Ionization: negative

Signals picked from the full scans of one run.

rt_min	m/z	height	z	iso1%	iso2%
4.86	149.022	7.0e1	-	-	-
4.86	122.968	6.7e1	-	-	-
4.86	893.064	6.2e1	-	-	-
4.86	163.037	6.2e1	-	-	-
4.86	836.977	5.6e1	1	51	-
4.86	1199.033	5.2e1	-	-	-
4.86	695.135	4.9e1	-	-	-
4.86	193.050	3.9e1	-	-	-
4.86	401.120	3.4e1	-	-	-
4.86	190.886	2.6e1	-	-	-
4.86	176.842	2.6e1	-	-	-
4.86	430.962	2.4e1	-	-	-
4.88	438.991	3.5e2	-	-	-
4.88	164.045	2.6e2	-	-	-
4.88	803.014	1.9e2	-	-	-
4.88	649.168	1.9e2	-	-	-
4.88	225.062	1.6e2	-	-	-
4.88	802.014	1.0e2	-	-	-
4.88	440.992	8.4e1	-	-	-
4.88	517.128	8.3e1	-	-	-
4.88	222.050	7.7e1	-	-	-
4.88	1135.052	7.1e1	-	-	-
4.88	455.993	6.3e1	-	-	-
4.88	880.953	6.0e1	-	-	-
4.88	239.053	5.7e1	-	-	-
4.88	159.891	5.1e1	-	-	-
4.88	838.986	4.4e1	-	-	-
4.88	748.052	4.2e1	-	-	-
4.88	769.033	3.4e1	-	-	-
4.88	257.892	3.1e1	-	-	-
4.88	178.845	2.6e1	-	-	-
4.90	480.962	4.1e1	-	-	-
4.90	833.980	2.4e1	-	-	-
4.93	133.011	2.8e2	1	19	-
4.95	735.061	1.2e3	1	33	-
4.95	732.055	8.3e2	-	-	-
4.95	733.059	7.9e2	-	-	-
4.95	115.002	1.8e2	-	-	-
4.95	728.060	1.8e2	-	-	-
4.95	1129.061	1.4e2	-	-	-
4.95	179.068	1.3e2	-	-	-
4.95	1128.047	1.2e2	-	-	-
4.95	1130.050	1.2e2	-	-	-
4.95	619.052	1.2e2	-	-	-
4.95	1132.052	9.5e1	-	-	-
4.95	394.992	6.6e1	-	-	-
4.95	862.950	6.1e1	-	-	-
4.95	621.048	5.1e1	-	-	-
4.95	788.988	4.7e1	-	-	-
4.95	257.892	3.1e1	-	-	-
5.03	164.893	4.9e1	-	-	-
5.10	469.202	1.4e2	-	-	-
5.39	146.897	3.1e1	-	-	-
5.49	164.892	5.1e1	-	-	-
5.56	160.892	5.0e1	-	-	-
5.59	143.897	2.9e1	-	-	-
5.68	158.890	3.2e1	-	-	-
5.70	144.894	2.9e1	-	-	-
5.78	158.893	4.1e1	-	-	-
5.92	159.894	3.6e1	-	-	-
5.92	519.302	3.5e1	-	-	-
5.93	519.316	3.4e1	-	-	-
5.95	679.150	1.2e2	1	39	-
6.00	476.103	4.8e2	1	22	-
6.00	160.891	5.2e1	-	-	-
6.00	156.893	4.7e1	-	-	-
6.02	492.098	3.7e2	1	24	-
6.02	487.119	8.3e1	-	-	-
6.10	164.893	5.0e1	-	-	-
6.10	158.891	4.1e1	-	-	-
6.19	159.893	4.6e1	-	-	-
6.28	519.317	4.9e1	-	-	-
6.28	144.897	2.9e1	-	-	-
6.29	158.889	2.9e1	-	-	-
6.34	351.037	3.7e1	-	-	-
6.36	179.105	1.0e2	-	-	-
6.36	223.095	4.5e1	-	-	-
6.36	438.018	3.0e1	-	-	-
6.43	144.892	2.8e1	-	-	-
6.53	144.895	2.4e1	-	-	-
6.53	304.787	2.3e1	-	-	-
6.65	159.891	5.2e1	-	-	-
6.67	164.893	4.2e1	-	-	-
6.82	161.891	4.4e1	-	-	-
6.82	144.891	2.5e1	-	-	-
6.87	156.891	4.1e1	-	-	-
6.89	158.889	3.3e1	-	-	-
7.04	146.895	3.6e1	-	-	-
7.06	142.895	2.7e1	-	-	-
7.07	164.895	4.0e1	-	-	-
7.14	158.892	4.0e1	-	-	-
7.31	161.890	3.6e1	-	-	-
7.36	159.890	3.3e1	-	-	-
7.36	144.893	3.3e1	-	-	-
7.40	164.892	4.2e1	-	-	-
7.41	146.898	3.2e1	-	-	-
7.52	164.891	4.0e1	-	-	-
7.58	143.898	2.5e1	-	-	-
7.94	566.209	2.3e1	-	-	-
8.01	161.891	3.9e1	-	-	-
8.01	158.891	3.8e1	-	-	-
8.06	144.894	3.0e1	-	-	-
8.11	146.898	3.3e1	-	-	-
8.25	160.890	5.6e1	-	-	-
8.32	164.893	4.9e1	-	-	-
8.33	156.892	4.8e1	-	-	-
8.40	200.886	2.8e1	-	-	-
8.47	146.897	3.2e1	-	-	-
8.50	159.890	4.3e1	-	-	-
8.55	158.891	3.0e1	-	-	-
8.55	161.892	2.7e1	-	-	-
8.60	144.895	3.3e1	-	-	-
8.64	552.231	5.0e1	-	-	-
8.69	553.231	2.4e1	-	-	-
8.77	146.897	3.7e1	-	-	-
8.83	144.892	2.8e1	-	-	-
8.89	159.892	5.4e1	-	-	-
8.96	200.891	2.5e1	1	20	-
9.06	161.891	3.6e1	-	-	-
9.18	530.072	3.0e1	-	-	-
9.27	160.889	4.2e1	-	-	-
9.27	144.894	2.8e1	-	-	-
9.29	158.890	3.6e1	-	-	-
9.29	161.889	3.1e1	-	-	-
9.30	146.900	2.4e1	-	-	-
9.32	144.891	3.4e1	-	-	-
9.34	161.893	3.1e1	-	-	-
9.35	164.891	3.9e1	-	-	-
9.42	100.967	1.0e2	-	-	-
9.49	100.934	2.4e1	-	-	-
9.52	368.978	2.3e1	-	-	-
9.54	200.893	3.1e1	-	-	-
9.57	161.893	3.4e1	-	-	-
9.64	164.894	3.5e1	-	-	-
9.73	200.889	3.7e1	-	-	-
9.85	160.890	5.3e1	-	-	-
9.85	146.898	2.9e1	-	-	-
9.86	100.933	2.7e1	-	-	-
9.88	158.891	3.0e1	-	-	-
10.05	164.892	3.7e1	-	-	-
10.17	161.891	3.0e1	-	-	-
10.25	675.354	2.6e1	-	-	-
10.27	146.897	3.6e1	-	-	-
10.29	158.893	2.6e1	-	-	-
10.48	122.969	4.1e1	-	-	-
10.49	161.889	2.7e1	-	-	-
10.51	100.930	2.5e1	-	-	-
10.51	117.926	2.3e1	-	-	-
10.56	159.893	3.1e1	-	-	-
10.59	158.892	2.6e1	-	-	-
10.63	161.892	2.6e1	-	-	-
10.78	146.895	3.0e1	-	-	-
10.80	156.895	2.8e1	-	-	-
10.85	159.891	3.4e1	-	-	-
10.85	158.890	2.6e1	-	-	-
10.87	164.890	3.6e1	-	-	-
10.95	200.890	4.4e1	-	-	-
10.97	144.891	2.4e1	-	-	-
10.99	161.891	2.6e1	-	-	-
11.09	156.892	3.1e1	-	-	-
11.26	159.890	3.1e1	-	-	-
11.50	146.899	2.7e1	-	-	-
11.55	159.891	3.7e1	-	-	-
11.60	200.889	4.3e1	-	-	-
11.63	117.930	2.6e1	-	-	-
11.72	100.932	3.0e1	-	-	-
11.75	505.249	4.3e1	-	-	-
11.79	164.892	3.0e1	-	-	-
11.84	265.144	5.2e1	-	-	-
11.89	265.140	2.7e1	-	-	-
12.01	156.894	2.9e1	-	-	-
12.11	795.479	6.6e1	1	69	-
12.13	819.439	4.4e1	-	-	-
12.14	200.893	4.0e1	-	-	-
12.14	122.967	2.8e1	-	-	-
12.19	985.561	3.3e1	-	-	-
12.19	485.271	2.5e1	-	-	-
12.19	117.926	2.3e1	-	-	-
12.21	160.892	2.6e1	-	-	-
12.50	100.932	3.0e1	-	-	-
12.52	146.896	2.3e1	-	-	-
12.53	200.891	4.7e1	-	-	-
12.55	156.893	2.5e1	-	-	-
12.60	160.890	3.6e1	-	-	-
12.62	445.227	2.6e1	-	-	-
12.64	486.281	3.2e1	-	-	-
12.65	159.891	3.2e1	-	-	-
12.69	485.279	9.1e1	-	-	-
12.77	144.889	2.6e1	-	-	-
12.86	753.391	8.3e1	-	-	-
12.89	200.890	4.5e1	-	-	-
12.99	311.164	3.7e1	-	-	-
13.11	144.887	2.5e1	-	-	-
13.15	855.501	5.0e1	1	67	-
13.15	160.890	2.9e1	-	-	-
13.15	146.898	2.5e1	-	-	-
13.16	809.497	6.3e1	1	51	22
13.25	999.578	2.3e1	-	-	-
13.26	823.507	2.9e1	1	55	-
13.32	159.889	2.4e1	-	-	-
